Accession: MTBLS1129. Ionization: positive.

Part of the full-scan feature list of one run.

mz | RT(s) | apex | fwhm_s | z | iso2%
600.350 | 376 | 1.1e4 | 3 | 1 | -
555.235 | 376 | 1.0e4 | 2 | - | -
725.554 | 376 | 8.9e3 | 2 | 1 | -
584.309 | 376 | 7.1e3 | 2 | - | -
560.224 | 376 | 6.6e3 | 2 | - | -
546.593 | 376 | 6.4e3 | 2 | - | -
808.579 | 376 | 4.8e3 | 2 | - | -
780.544 | 376 | 4.7e3 | 3 | 1 | -
810.597 | 376 | 4.6e3 | 19 | - | -
255.628 | 376 | 3.1e4 | 3 | 2 | -
335.278 | 376 | 2.1e4 | 2 | - | -
484.255 | 376 | 1.2e4 | 1 | - | -
288.600 | 376 | 9.9e3 | 2 | - | -
265.596 | 376 | 9.7e3 | 2 | - | -
151.096 | 376 | 7.9e3 | 2 | - | -
718.881 | 376 | 7.5e3 | 2 | - | -
519.802 | 376 | 7.5e3 | 2 | - | -
467.207 | 376 | 6.3e3 | 3 | - | -
375.203 | 376 | 4.9e3 | 3 | - | -
353.162 | 376 | 4.9e3 | 2 | 2 | -
329.208 | 376 | 4.8e3 | 1 | - | -
357.262 | 376 | 3.2e4 | 3 | 1 | -
490.224 | 376 | 2.5e4 | 3 | 1 | -
433.232 | 376 | 2.2e4 | 3 | 1 | -
472.213 | 376 | 1.6e4 | 3 | - | -
436.495 | 376 | 1.6e4 | 2 | - | -
603.297 | 376 | 1.5e4 | 2 | 1 | -
757.469 | 376 | 1.5e4 | 4 | - | -
492.740 | 376 | 1.3e4 | 1 | - | -
465.277 | 376 | 1.2e4 | 2 | 2 | -
510.214 | 376 | 9.8e3 | 3 | - | -
431.187 | 376 | 9.2e3 | 3 | 1 | -
476.498 | 376 | 7.6e3 | 2 | - | -
455.901 | 376 | 6.5e3 | 1 | - | -
238.636 | 376 | 6.4e3 | 2 | - | -
902.485 | 376 | 4.5e3 | 2 | - | -
884.464 | 376 | 4.5e3 | 2 | - | -
282.281 | 377 | 2.6e4 | 3 | 1 | -
907.577 | 377 | 1.9e4 | 2 | 1 | -
739.903 | 377 | 1.7e4 | 2 | 2 | -
259.147 | 377 | 1.7e4 | 3 | - | -
393.240 | 377 | 9.7e3 | 3 | 1 | -
929.541 | 377 | 9.1e3 | 2 | 1 | 29
450.358 | 377 | 8.5e3 | 3 | 1 | -
475.250 | 377 | 7.4e3 | 1 | 2 | -
474.750 | 377 | 7.4e3 | 2 | 1 | -
691.457 | 377 | 4.3e3 | 3 | - | -
513.262 | 377 | 3.1e4 | 2 | 2 | -
494.517 | 377 | 1.6e4 | 2 | - | -
993.118 | 377 | 1.4e4 | 2 | - | -
482.735 | 377 | 1.3e4 | 6 | 2 | -
505.276 | 377 | 1.1e4 | 2 | 2 | -
540.316 | 377 | 9.4e3 | 3 | 2 | -
506.276 | 377 | 6.9e3 | 4 | - | -
647.435 | 377 | 6.4e3 | 6 | 1 | -
979.580 | 377 | 5.3e3 | 2 | 1 | -
731.913 | 377 | 5.0e3 | 2 | 2 | -
581.298 | 377 | 3.7e4 | 2 | 1 | -
971.592 | 377 | 2.3e4 | 3 | 1 | 24
472.769 | 377 | 1.8e4 | 2 | - | -
752.943 | 377 | 1.7e4 | 3 | 2 | -
463.764 | 377 | 1.4e4 | 2 | 2 | -
277.665 | 377 | 8.6e3 | 2 | - | -
792.431 | 377 | 8.0e3 | 3 | 2 | -
366.335 | 377 | 5.6e3 | 3 | - | -
761.923 | 377 | 4.8e3 | 2 | - | -
464.779 | 377 | 4.7e3 | 3 | - | -
660.490 | 378 | 1.3e4 | 2 | 1 | -
990.619 | 378 | 9.4e3 | 2 | - | -
760.930 | 378 | 8.8e3 | 2 | - | -
988.075 | 378 | 8.1e3 | 2 | - | -
729.418 | 378 | 6.6e3 | 3 | - | -
374.690 | 378 | 5.0e3 | 5 | - | -
297.651 | 378 | 4.8e3 | 4 | - | -
503.278 | 378 | 3.0e4 | 3 | - | -
990.122 | 378 | 1.6e4 | 2 | 1 | -
837.841 | 378 | 8.8e3 | 3 | 3 | -
98.983 | 378 | 5.5e3 | 2 | - | -
500.986 | 378 | 2.2e4 | 3 | - | -
995.679 | 378 | 1.8e4 | 3 | - | -
926.515 | 378 | 1.4e4 | 4 | 1 | -
981.630 | 378 | 1.3e4 | 2 | 2 | -
685.390 | 378 | 1.1e4 | 3 | 1 | 22
770.948 | 378 | 6.1e3 | 3 | 2 | -
994.119 | 378 | 6.0e3 | 2 | - | -
997.960 | 378 | 5.0e3 | 3 | - | -
143.951 | 378 | 4.4e3 | 5 | - | -
832.512 | 378 | 4.4e3 | 3 | 3 | -
517.313 | 379 | 3.1e4 | 4 | - | -
478.551 | 379 | 3.0e4 | 3 | - | -
502.214 | 379 | 2.9e4 | 2 | - | -
522.796 | 379 | 1.8e4 | 4 | 1 | -
503.439 | 379 | 1.6e4 | 3 | - | -
260.159 | 379 | 1.4e4 | 3 | - | -
291.617 | 379 | 8.9e3 | 5 | 2 | -
502.343 | 379 | 8.5e3 | 3 | - | -
539.287 | 379 | 5.1e3 | 3 | 2 | -
771.965 | 379 | 3.5e4 | 3 | 2 | -
525.299 | 379 | 3.1e4 | 4 | 2 | -
258.643 | 379 | 2.6e4 | 4 | 2 | -
507.553 | 379 | 2.0e4 | 3 | - | -
485.777 | 379 | 1.5e4 | 4 | - | -
763.619 | 379 | 1.2e4 | 3 | - | -
641.366 | 379 | 1.0e4 | 3 | - | -
730.406 | 379 | 9.3e3 | 4 | 2 | -
521.970 | 379 | 8.9e3 | 4 | - | -
517.812 | 379 | 8.4e3 | 4 | - | -
140.543 | 379 | 8.2e3 | 5 | - | -
681.422 | 379 | 7.2e3 | 3 | 3 | -
296.056 | 379 | 7.0e3 | 5 | - | -
200.974 | 379 | 5.4e3 | 6 | - | -
872.853 | 379 | 4.9e3 | 2 | 3 | -
258.110 | 379 | 4.8e3 | 3 | - | -
444.367 | 379 | 2.8e4 | 3 | 1 | -
518.732 | 379 | 2.2e4 | 5 | - | -
516.047 | 379 | 1.8e4 | 3 | - | -
357.194 | 379 | 9.2e3 | 3 | 3 | -
997.675 | 379 | 9.0e3 | 4 | - | -
603.414 | 379 | 5.6e3 | 6 | - | -
872.863 | 379 | 4.4e3 | 3 | - | -
267.943 | 380 | 3.9e4 | 5 | - | -
259.661 | 380 | 3.8e4 | 3 | - | -
269.647 | 380 | 2.8e4 | 5 | - | -
159.947 | 380 | 9.9e3 | 5 | - | -
796.973 | 380 | 9.2e3 | 4 | - | -
336.221 | 380 | 8.0e3 | 5 | - | -
314.030 | 380 | 7.2e3 | 5 | - | -
268.824 | 380 | 5.9e3 | 5 | - | -
603.408 | 380 | 5.5e3 | 5 | - | -
362.518 | 380 | 4.8e3 | 4 | 3 | -
269.160 | 380 | 1.7e4 | 5 | - | -
351.202 | 380 | 1.4e4 | 5 | 3 | -
521.639 | 380 | 1.4e4 | 4 | 3 | -
297.147 | 380 | 1.4e4 | 6 | - | -
268.318 | 380 | 9.9e3 | 5 | - | -
805.460 | 380 | 9.7e3 | 5 | 2 | -
260.658 | 380 | 7.4e3 | 6 | 2 | -
275.634 | 380 | 7.3e3 | 5 | - | -
516.646 | 380 | 5.8e3 | 4 | 3 | -
564.315 | 380 | 2.1e4 | 6 | 1 | -
177.957 | 380 | 1.8e4 | 7 | - | -
374.189 | 380 | 1.3e4 | 6 | - | -
342.336 | 380 | 1.1e4 | 5 | 1 | -
148.533 | 380 | 6.9e3 | 6 | - | -
136.930 | 380 | 6.1e3 | 7 | - | -
298.145 | 380 | 5.9e3 | 5 | - | -
564.774 | 380 | 5.3e3 | 3 | - | -
289.177 | 381 | 2.1e4 | 5 | - | -
565.784 | 381 | 1.2e4 | 5 | - | -
534.790 | 381 | 1.2e4 | 5 | 1 | -
277.665 | 381 | 1.1e4 | 3 | - | -
559.385 | 381 | 1.0e4 | 4 | - | -
768.003 | 381 | 8.5e3 | 3 | 2 | -
543.278 | 381 | 7.3e3 | 3 | 2 | -
557.288 | 381 | 6.0e3 | 6 | - | -
290.175 | 381 | 4.3e3 | 6 | - | -
765.977 | 381 | 2.5e4 | 5 | 2 | -
557.798 | 381 | 1.4e4 | 3 | 2 | -
797.476 | 381 | 1.2e4 | 5 | 2 | -
598.276 | 381 | 1.0e4 | 7 | 1 | -
365.199 | 381 | 7.6e3 | 2 | 3 | -
788.989 | 381 | 6.6e3 | 3 | 2 | -
566.299 | 381 | 6.2e3 | 3 | - | -
553.795 | 381 | 6.1e3 | 4 | 2 | -
520.835 | 381 | 5.8e3 | 3 | - | -
492.237 | 381 | 5.5e3 | 3 | - | -
557.295 | 381 | 5.3e3 | 3 | - | -
578.799 | 381 | 4.5e3 | 4 | - | -
597.282 | 381 | 3.5e4 | 4 | - | -
301.634 | 381 | 1.5e4 | 4 | 2 | -
240.099 | 381 | 1.5e4 | 6 | - | -
570.354 | 381 | 9.2e3 | 3 | 1 | -
318.119 | 381 | 8.7e3 | 4 | - | -
521.331 | 381 | 7.4e3 | 4 | - | -
602.273 | 381 | 7.2e3 | 4 | - | -
424.342 | 381 | 6.3e3 | 4 | - | -
586.305 | 381 | 5.5e3 | 5 | - | -
332.331 | 381 | 3.8e4 | 3 | 1 | -
778.984 | 381 | 7.0e3 | 2 | 2 | -
435.310 | 381 | 4.6e3 | 4 | 2 | -
317.609 | 381 | 4.5e3 | 5 | - | -
399.253 | 382 | 1.9e4 | 3 | - | -
555.291 | 382 | 7.9e3 | 5 | - | -
322.636 | 382 | 6.1e3 | 3 | - | -
306.127 | 382 | 5.9e3 | 7 | - | -
665.260 | 382 | 4.6e3 | 3 | - | -
165.990 | 382 | 4.6e3 | 1 | - | -
471.330 | 382 | 2.7e4 | 3 | - | -
603.297 | 382 | 1.7e4 | 3 | 1 | 24
560.412 | 382 | 7.3e3 | 5 | 1 | -
495.319 | 382 | 4.9e3 | 2 | - | -
618.248 | 382 | 4.8e3 | 3 | - | -
553.313 | 382 | 4.8e3 | 3 | - | -
427.305 | 382 | 3.6e4 | 3 | - | -
399.248 | 382 | 2.0e4 | 3 | - | -
521.787 | 382 | 8.8e3 | 3 | - | -
422.324 | 382 | 8.3e3 | 3 | 1 | -
509.286 | 382 | 5.8e3 | 4 | - | -
611.249 | 382 | 5.6e3 | 5 | 1 | -
113.963 | 382 | 5.4e3 | 42 | - | -
